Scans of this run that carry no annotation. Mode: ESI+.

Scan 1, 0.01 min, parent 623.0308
peak_mz|norm. int.
168.004|173
204.979|219
244.926|188
289.946|159
291.943|214
333.946|185
352.958|173
413.968|162
415.963|260
416.980|127
457.979|196
475.999|335
477.987|410
479.001|147
540.008|999
541.011|205
558.015|560
623.031|898

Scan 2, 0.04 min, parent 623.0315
peak_mz|norm. int.
125.993|133
190.969|144
249.985|126
274.934|98
287.949|81
331.969|131
363.412|123
393.977|116
413.976|137
415.964|98
455.981|84
477.993|398
478.978|95
540.008|618
541.002|240
558.014|477
559.028|82
623.028|999

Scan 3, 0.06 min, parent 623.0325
peak_mz|norm. int.
125.995|113
250.911|100
262.889|124
285.991|115
289.938|84
290.923|100
292.754|125
331.950|86
351.957|131
391.978|77
393.968|116
395.964|138
413.963|134
414.987|91
455.988|86
456.980|124
475.988|510
477.997|208
478.979|93
540.007|544
541.003|100
557.132|166
558.024|315
623.032|999

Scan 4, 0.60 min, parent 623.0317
peak_mz|norm. int.
136.064|202
182.081|177
289.943|123
291.932|241
292.916|174
329.956|241
331.951|132
371.851|180
393.982|278
413.974|353
415.971|210
416.968|168
455.983|252
475.998|236
477.980|143
540.004|999
541.012|118
558.019|216
559.024|191
623.037|679

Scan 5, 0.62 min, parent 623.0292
peak_mz|norm. int.
136.067|224
152.058|151
159.027|114
191.962|110
240.288|155
289.947|123
290.930|135
331.949|107
357.138|148
393.982|189
395.969|228
413.980|272
455.986|408
476.000|230
477.986|269
478.973|119
479.021|103
540.006|940
540.091|173
541.014|114
558.016|278
623.031|999

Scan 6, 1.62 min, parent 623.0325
peak_mz|norm. int.
124.088|121
145.999|126
186.971|141
267.936|121
285.749|150
288.998|126
289.948|249
291.939|130
310.949|154
332.938|203
333.944|194
349.936|130
351.962|123
354.936|225
358.974|130
393.970|203
413.977|161
415.978|234
453.977|130
465.858|141
475.991|340
477.987|664
478.983|199
540.006|551
540.076|143
558.024|203
612.918|128
623.032|999

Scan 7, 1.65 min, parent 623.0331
peak_mz|norm. int.
133.019|141
144.069|126
212.915|255
232.986|126
252.026|203
266.936|126
271.961|126
281.151|124
290.930|124
311.005|148
351.958|143
355.941|134
411.973|129
413.986|217
415.983|174
440.508|136
455.987|184
457.987|348
475.997|207
477.989|555
484.918|191
535.142|138
537.997|131
540.003|999
541.001|155
558.007|219
568.265|150
623.028|813

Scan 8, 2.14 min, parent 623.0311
peak_mz|norm. int.
204.973|233
206.970|191
289.940|184
309.954|184
331.948|204
353.990|191
364.938|187
373.956|194
393.971|385
406.925|178
411.992|207
413.968|178
415.969|178
420.918|178
427.984|213
455.980|271
457.997|414
475.999|307
477.983|443
478.983|278
487.860|226
517.992|178
539.704|178
540.007|924
541.001|262
548.216|181
558.021|417
623.035|999

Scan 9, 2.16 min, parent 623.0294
peak_mz|norm. int.
105.984|172
125.993|197
205.096|169
206.970|182
213.920|182
248.979|166
255.214|163
269.939|163
287.948|169
291.942|163
331.954|291
333.947|210
351.963|232
361.041|163
368.917|200
393.976|698
411.987|175
415.973|210
416.965|169
455.985|301
475.989|285
477.994|727
540.006|999
540.102|235
541.009|244
558.011|172
559.025|332
623.031|633

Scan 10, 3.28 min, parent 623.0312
peak_mz|norm. int.
120.082|183
136.064|202
140.072|183
201.121|192
208.073|211
242.930|230
244.133|170
245.919|230
246.984|236
251.137|195
267.951|170
284.095|180
285.950|239
298.867|199
329.959|249
342.215|170
415.974|271
430.865|195
436.690|199
455.986|170
475.988|309
477.989|296
493.995|180
539.810|208
540.007|999
541.007|249
558.012|192
623.027|930

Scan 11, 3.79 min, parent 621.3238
peak_mz|norm. int.
86.100|176
189.122|205
213.961|179
227.101|179
258.145|225
262.168|243
270.920|196
287.138|193
333.959|231
341.675|193
377.187|185
378.222|188
387.198|283
393.972|294
394.969|196
399.080|188
406.221|289
415.980|196
455.986|375
475.991|381
477.988|199
518.294|191
540.009|999
540.065|182
541.010|196
558.023|228
559.026|280
581.410|182

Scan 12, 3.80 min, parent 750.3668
peak_mz|norm. int.
120.067|117
141.110|137
155.096|121
201.130|148
219.159|130
231.101|101
242.117|225
244.203|106
252.172|99
292.136|101
298.143|110
311.872|146
325.175|96
343.173|97
355.060|105
367.159|126
389.183|141
423.266|97
423.737|99
451.199|106
454.191|96
472.194|101
502.258|220
513.194|103
520.277|999
521.284|209
581.966|115
732.331|108

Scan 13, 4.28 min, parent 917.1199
peak_mz|norm. int.
169.978|969
187.140|984
228.136|745
235.078|879
275.091|790
292.160|790
297.169|686
381.263|671
420.119|745
473.271|775
480.216|775
533.250|895
536.947|760
597.199|999
612.845|731
626.820|820
644.345|775
653.419|805
676.314|671
680.772|820
731.194|939
749.132|835
791.371|850
793.744|865
823.738|701
850.457|745
872.417|865
917.110|686

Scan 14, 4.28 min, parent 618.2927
peak_mz|norm. int.
86.100|580
87.055|523
113.114|552
130.053|657
136.077|628
173.065|780
211.126|999
215.878|495
216.124|533
255.106|628
277.024|609
277.113|485
285.068|514
302.106|542
323.249|533
359.961|533
411.252|485
444.707|476
467.907|476
477.979|552
480.216|476
481.973|542
486.754|619
492.891|619
500.983|599
510.877|495
544.995|590
597.670|552

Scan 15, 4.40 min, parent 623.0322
peak_mz|norm. int.
59.980|181
110.078|285
173.125|172
180.096|178
255.182|205
263.144|238
269.926|172
277.047|190
291.941|196
316.746|184
353.949|267
359.776|187
373.968|256
393.203|190
393.968|220
407.756|205
413.975|238
449.296|175
455.989|229
457.993|193
475.992|223
477.986|511
486.872|169
540.009|951
541.013|238
558.009|627
577.233|178
623.032|999

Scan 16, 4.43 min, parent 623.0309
peak_mz|norm. int.
84.085|238
119.052|277
123.127|226
167.085|238
184.077|261
186.148|265
196.143|234
237.048|359
245.944|246
248.987|456
267.005|273
279.165|265
298.808|230
309.118|238
316.883|308
345.115|242
366.976|254
372.967|281
391.090|238
391.212|230
393.978|316
475.997|300
477.987|382
540.006|960
558.012|640
559.011|230
604.043|281
623.028|999

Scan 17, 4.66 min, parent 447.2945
peak_mz|norm. int.
136.074|113
153.069|127
164.926|72
172.994|66
182.151|56
190.958|81
210.010|125
215.040|91
220.137|85
221.140|101
226.981|119
231.045|139
233.010|83
233.909|111
237.235|81
245.016|72
250.964|111
251.093|54
254.164|133
315.004|62
318.946|52
319.181|111
320.044|123
370.970|79
383.112|64
418.035|111
444.820|75
447.288|999

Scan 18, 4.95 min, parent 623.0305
peak_mz|norm. int.
241.936|102
274.834|94
278.939|134
285.961|94
286.934|110
300.902|87
313.250|89
329.956|119
333.955|89
347.957|95
354.023|124
371.967|92
387.205|102
393.974|162
396.939|102
416.961|110
439.083|104
446.020|104
457.984|95
475.991|104
477.991|277
540.004|999
541.018|242
558.021|332
559.006|102
571.954|122
590.736|134
623.028|540

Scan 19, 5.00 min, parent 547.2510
peak_mz|norm. int.
101.046|98
107.059|90
116.075|98
138.047|79
159.071|100
172.989|73
175.084|71
183.147|81
186.124|102
200.158|86
247.146|81
265.140|68
266.122|68
286.065|107
293.986|65
300.143|82
305.171|84
319.113|105
331.101|74
348.138|79
361.985|79
373.213|92
412.045|89
412.195|71
439.515|74
483.269|89
484.585|66
547.253|999

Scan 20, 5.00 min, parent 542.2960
peak_mz|norm. int.
93.021|115
96.981|124
136.076|999
137.081|202
161.046|109
171.149|218
184.066|117
190.099|117
190.118|126
199.049|122
199.144|181
201.067|107
204.973|109
218.065|115
234.898|107
235.143|366
236.145|176
263.139|324
289.187|363
293.193|113
299.140|348
317.192|141
327.130|409
329.126|126
352.947|109
362.206|346
381.041|133
426.196|139

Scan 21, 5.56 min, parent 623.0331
peak_mz|norm. int.
166.007|247
169.129|181
207.981|166
229.140|211
245.938|162
264.862|147
292.921|174
304.852|187
327.135|160
333.946|241
337.944|147
350.896|174
393.977|265
400.265|144
413.973|150
415.977|322
417.971|147
455.985|370
475.992|166
477.993|436
528.249|162
540.002|659
540.982|156
541.018|235
558.018|220
568.745|150
621.419|454
623.038|999

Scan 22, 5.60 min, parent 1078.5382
peak_mz|norm. int.
140.070|94
159.097|100
187.170|117
199.046|109
319.227|96
339.064|94
364.209|109
385.236|145
386.224|129
432.270|111
450.224|94
509.243|90
511.273|105
528.226|92
531.261|438
531.984|96
532.255|187
532.293|117
548.291|300
549.286|247
570.267|999
571.272|372
572.273|241
613.514|94
614.347|113
665.297|96
793.895|109
975.265|98

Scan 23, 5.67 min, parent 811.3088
peak_mz|norm. int.
255.160|20
409.162|48
425.055|24
425.136|999
426.141|257
427.139|140
428.128|25

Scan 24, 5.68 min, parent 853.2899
peak_mz|norm. int.
155.003|105
158.996|87
199.144|91
216.097|128
230.115|87
283.114|103
349.248|87
401.219|118
409.163|999
409.218|89
410.164|440
425.122|99
429.262|97
434.844|109
446.150|97
449.186|109
463.108|138
467.119|426
469.118|122
469.198|89
486.131|103
579.307|93
601.539|109
677.379|103
702.914|95
807.983|186
809.064|109
817.410|97

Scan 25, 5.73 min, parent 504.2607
peak_mz|norm. int.
103.056|116
118.089|188
131.004|67
187.085|74
216.875|72
229.016|66
232.953|70
237.045|58
290.108|89
303.965|52
306.006|80
306.918|64
313.943|60
317.925|52
325.075|67
359.886|67
387.827|80
405.031|42
409.159|999
410.166|341
410.994|41
411.163|193
412.789|72
424.384|58
427.013|45
434.173|88
466.150|78
468.036|50

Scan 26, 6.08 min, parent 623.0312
peak_mz|norm. int.
128.074|298
149.072|309
184.074|304
186.078|276
207.117|403
270.914|364
274.943|276
289.941|292
310.998|331
316.947|326
324.226|298
337.977|359
350.993|304
351.958|304
353.967|292
373.685|392
383.342|314
393.971|486
412.001|353
415.965|590
442.864|320
455.979|292
477.988|673
480.773|281
502.238|281
540.007|993
544.008|304
623.027|999

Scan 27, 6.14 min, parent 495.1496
peak_mz|norm. int.
135.081|131
165.086|100
175.042|93
184.073|189
188.960|72
207.073|101
223.155|72
244.870|91
246.984|112
273.110|103
273.143|94
276.891|80
277.080|93
298.184|87
304.134|66
308.762|94
313.918|80
357.796|75
397.176|107
413.423|91
435.024|80
437.194|999
438.195|399
439.194|115
440.667|75
440.921|84
448.227|87
449.250|86

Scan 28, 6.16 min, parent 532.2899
peak_mz|norm. int.
52.006|144
116.108|77
118.088|192
119.088|254
120.091|101
123.118|107
129.102|100
135.072|96
135.090|88
149.058|155
152.932|79
180.104|77
228.977|87
258.160|112
269.150|100
274.044|135
286.997|87
311.125|107
321.176|111
322.921|87
335.260|76
336.065|123
348.172|96
437.193|999
438.197|400
439.206|280
439.295|92
461.180|76

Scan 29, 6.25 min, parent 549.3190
peak_mz|norm. int.
120.082|505
122.090|134
159.093|686
170.063|127
171.152|186
175.086|344
176.096|110
186.130|137
187.117|140
199.145|526
213.137|173
219.151|319
241.136|319
258.161|998
259.170|181
280.072|118
286.155|999
301.192|160
306.162|424
307.161|127
334.154|616
335.159|121
346.217|117
385.220|253
386.230|144
387.209|138
434.237|157
534.296|183

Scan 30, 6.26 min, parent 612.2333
peak_mz|norm. int.
159.021|157
165.025|85
242.150|159
259.241|118
261.026|85
263.121|116
295.123|116
331.963|105
345.078|109
357.146|83
357.202|92
360.659|179
385.041|102
395.233|87
425.387|85
425.420|100
439.412|129
490.590|87
497.266|96
526.277|89
553.081|122
554.270|999
554.372|89
555.280|441
555.375|107
556.284|87
561.288|126
576.258|111

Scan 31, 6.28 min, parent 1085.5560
peak_mz|norm. int.
176.183|68
209.118|60
214.094|46
218.007|58
317.262|68
349.159|60
385.224|51
425.186|71
445.269|51
457.406|51
465.189|55
530.146|47
532.285|98
534.318|71
553.923|52
554.274|999
554.368|71
555.275|522
555.359|77
556.281|117
720.979|51
736.757|62
834.693|56
904.159|60
908.606|71
917.026|62
934.943|69
1070.078|57

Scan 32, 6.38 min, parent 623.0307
peak_mz|norm. int.
80.949|255
120.082|264
219.150|260
227.950|260
247.146|225
266.988|242
267.944|307
287.948|238
296.155|277
296.682|281
314.951|229
315.028|281
327.966|234
331.955|234
333.959|246
393.970|376
398.985|285
455.422|268
458.861|234
477.922|264
477.991|285
502.144|290
517.937|333
540.002|999
558.016|445
605.006|272
620.902|264
623.031|770

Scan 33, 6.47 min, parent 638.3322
peak_mz|norm. int.
119.860|145
258.732|79
267.063|92
312.894|92
328.222|123
349.691|121
353.997|90
357.165|75
371.161|70
391.087|88
410.216|70
412.203|88
437.256|112
438.204|167
455.295|72
460.233|83
473.206|86
489.974|94
497.305|90
510.213|88
537.002|116
583.031|92
595.320|105
611.335|110
635.009|88
635.550|97
636.653|127
638.331|999

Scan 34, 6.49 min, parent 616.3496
peak_mz|norm. int.
107.944|112
130.064|114
136.076|283
171.065|121
181.109|128
184.110|363
185.114|245
198.127|999
199.136|239
208.135|207
209.126|128
210.124|306
211.128|200
227.153|111
231.103|116
256.142|138
287.968|121
289.140|111
326.223|242
332.159|164
337.194|232
354.214|247
390.221|230
391.227|183
392.244|123
437.199|230
499.276|121
588.348|166

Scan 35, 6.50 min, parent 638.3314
peak_mz|norm. int.
122.101|98
150.094|87
186.121|109
212.190|63
284.752|104
315.025|118
325.143|96
339.210|102
340.243|126
347.130|63
353.119|96
364.091|96
371.154|98
383.198|65
383.276|98
413.253|81
436.932|81
449.242|102
472.847|98
518.272|111
519.191|89
528.276|76
551.274|74
565.152|83
605.745|81
610.331|94
628.080|70
638.328|999

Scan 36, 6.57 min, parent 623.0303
peak_mz|norm. int.
142.974|246
250.011|238
256.731|229
267.938|282
289.947|295
292.931|233
309.948|277
310.932|312
322.261|229
329.960|242
331.956|414
349.962|295
353.945|242
371.172|255
397.105|238
413.976|268
415.964|361
421.248|224
437.223|282
455.980|475
465.236|260
475.180|224
540.007|920
558.019|938
597.476|290
621.231|277
621.415|238
623.027|999

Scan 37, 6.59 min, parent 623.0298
peak_mz|norm. int.
125.993|292
129.102|234
161.018|324
185.130|261
245.937|301
256.155|225
269.939|247
277.172|243
282.282|239
310.935|234
351.957|247
352.949|306
393.975|823
395.925|243
415.971|481
437.139|283
455.994|261
476.000|229
477.989|581
479.958|265
488.250|265
499.058|297
540.010|999
541.021|481
602.032|256
609.341|243
621.415|374
623.037|851

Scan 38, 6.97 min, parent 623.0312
peak_mz|norm. int.
111.085|227
146.093|271
159.119|245
170.154|238
192.974|223
216.237|223
217.127|215
243.227|204
274.179|204
341.307|219
352.947|212
353.951|368
393.970|215
413.981|267
435.976|219
455.983|212
458.971|238
475.997|565
477.991|813
519.046|208
519.980|234
540.005|821
541.007|215
558.025|260
559.026|230
620.105|241
621.526|256
623.032|999

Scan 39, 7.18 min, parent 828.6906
peak_mz|norm. int.
115.080|96
125.000|121
129.100|107
131.004|109
184.074|999
185.008|118
185.073|107
186.081|90
207.136|99
264.267|175
282.279|109
317.199|88
385.380|94
421.240|90
456.158|118
526.277|86
530.920|86
551.493|132
563.532|131
606.591|86
630.607|85
631.624|199
660.955|90
689.643|149
689.732|96
689.800|107
694.837|85
730.597|94

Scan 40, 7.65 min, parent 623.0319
peak_mz|norm. int.
80.951|413
121.102|335
168.003|603
171.953|307
178.122|313
187.959|329
208.113|313
264.273|374
331.953|335
370.986|341
393.994|335
395.957|307
403.049|346
426.984|329
477.987|335
511.057|352
535.524|324
540.007|999
540.449|329
541.003|352
558.029|625
559.039|307
586.233|318
608.017|301
619.441|877
620.450|569
621.423|363
623.027|692

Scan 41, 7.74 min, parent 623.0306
peak_mz|norm. int.
181.990|259
184.077|217
188.014|276
217.156|276
245.944|309
248.974|230
249.119|196
264.271|297
285.951|234
291.938|259
331.949|355
349.966|226
393.973|226
411.981|196
413.971|209
415.969|213
434.989|217
435.991|213
439.407|230
477.985|455
508.543|221
537.329|251
540.003|999
541.025|305
558.009|455
559.038|201
619.440|627
621.397|259

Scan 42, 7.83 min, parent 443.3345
peak_mz|norm. int.
93.073|72
102.092|49
109.114|104
119.052|95
123.003|104
123.114|67
129.012|88
144.079|72
157.885|60
163.075|125
175.156|99
176.070|108
177.184|108
220.999|62
283.258|173
284.276|41
340.318|54
341.310|75
351.310|68
356.658|80
384.269|93
385.341|59
386.185|81
440.398|77
443.335|999

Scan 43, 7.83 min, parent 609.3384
peak_mz|norm. int.
104.105|157
111.081|89
124.944|114
164.931|129
184.074|250
194.876|93
243.004|93
246.153|81
269.825|72
308.315|100
321.237|151
323.217|115
369.727|74
371.173|74
391.229|83
425.405|123
426.392|106
480.991|132
517.273|102
551.153|106
553.984|81
569.242|72
577.835|76
595.000|93
602.955|81
607.324|81
607.757|74
609.341|999

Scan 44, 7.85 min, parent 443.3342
peak_mz|norm. int.
82.074|99
184.069|157
253.860|75
271.169|183
275.118|68
283.267|49
284.277|103
285.276|110
297.367|56
301.177|106
307.259|110
321.251|78
340.318|120
360.369|66
398.362|139
424.320|120
441.410|146
443.335|999

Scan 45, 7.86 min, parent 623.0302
peak_mz|norm. int.
89.062|175
184.077|118
204.089|151
264.267|129
279.078|118
293.211|148
311.258|183
320.194|145
337.111|129
366.146|167
426.515|115
439.411|167
441.422|175
481.392|129
482.832|126
483.374|123
492.988|151
507.939|153
540.005|153
567.162|156
579.083|145
588.038|120
619.447|364
620.361|120
620.446|772
620.565|131
621.055|131
623.027|999

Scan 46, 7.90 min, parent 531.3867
peak_mz|norm. int.
89.062|95
107.055|68
117.089|114
194.995|93
200.856|116
207.099|84
250.152|61
253.132|93
258.822|75
282.857|57
285.279|114
304.190|105
341.113|71
341.311|75
346.953|102
370.339|71
382.051|64
387.193|71
400.455|77
410.236|46
423.295|109
451.401|55
470.231|55
481.257|71
499.023|102
531.385|999

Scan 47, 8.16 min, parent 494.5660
peak_mz|norm. int.
115.007|95
131.034|106
153.121|91
173.078|115
179.087|86
207.056|80
208.087|77
229.209|106
240.150|75
243.274|99
256.263|110
262.934|84
270.312|101
273.091|66
279.155|49
285.142|95
343.080|93
377.268|73
397.386|57
464.160|60
473.267|102
483.536|64
492.274|49
494.565|999

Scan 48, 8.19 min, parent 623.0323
peak_mz|norm. int.
109.099|213
129.105|224
154.082|182
168.003|224
176.072|213
184.071|247
186.021|224
207.174|247
227.991|247
253.271|190
264.270|209
265.272|258
276.197|201
351.964|361
414.970|247
415.972|217
433.978|186
455.994|346
457.980|315
475.997|194
477.989|418
481.379|224
540.003|995
540.044|254
541.007|182
558.031|285
620.838|220
623.025|999

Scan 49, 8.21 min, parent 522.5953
peak_mz|norm. int.
83.051|151
117.069|132
140.906|93
147.058|139
151.103|122
155.014|134
184.071|120
196.135|139
220.107|108
242.287|151
251.068|132
267.161|129
286.745|156
317.004|89
329.180|81
343.164|101
381.333|96
382.327|86
408.302|122
425.395|96
463.334|129
465.236|91
470.938|89
487.658|84
519.261|137
520.277|218
520.428|103
522.594|999

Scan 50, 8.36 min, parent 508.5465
peak_mz|norm. int.
85.103|77
95.094|105
106.042|102
112.093|72
136.055|127
137.059|72
138.051|155
177.110|85
183.097|122
189.133|77
210.117|63
217.109|96
219.135|102
256.267|124
258.831|65
265.150|74
270.325|94
284.292|143
297.261|75
313.331|65
326.869|66
327.977|85
348.899|66
378.153|87
381.294|74
451.335|71
452.323|87
508.545|999

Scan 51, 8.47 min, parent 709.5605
peak_mz|norm. int.
104.112|89
184.075|231
185.076|86
186.100|105
202.970|88
235.067|81
267.314|78
280.276|78
309.161|83
321.245|88
332.294|81
353.269|999
354.270|184
355.263|83
379.283|692
380.286|165
397.284|108
400.309|86
406.265|93
426.295|123
465.348|89
519.197|83
537.487|89
565.533|118
568.347|103
581.243|98
583.306|88
663.197|79

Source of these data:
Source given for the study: Homo sapiens
MS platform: maXis
Preparation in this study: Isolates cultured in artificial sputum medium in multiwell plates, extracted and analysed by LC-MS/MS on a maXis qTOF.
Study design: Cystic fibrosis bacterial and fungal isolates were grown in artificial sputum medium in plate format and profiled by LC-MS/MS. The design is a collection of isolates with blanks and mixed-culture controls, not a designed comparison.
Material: culture
Medium: artificial sputum medium
Dataset: CF Strains ASM Media
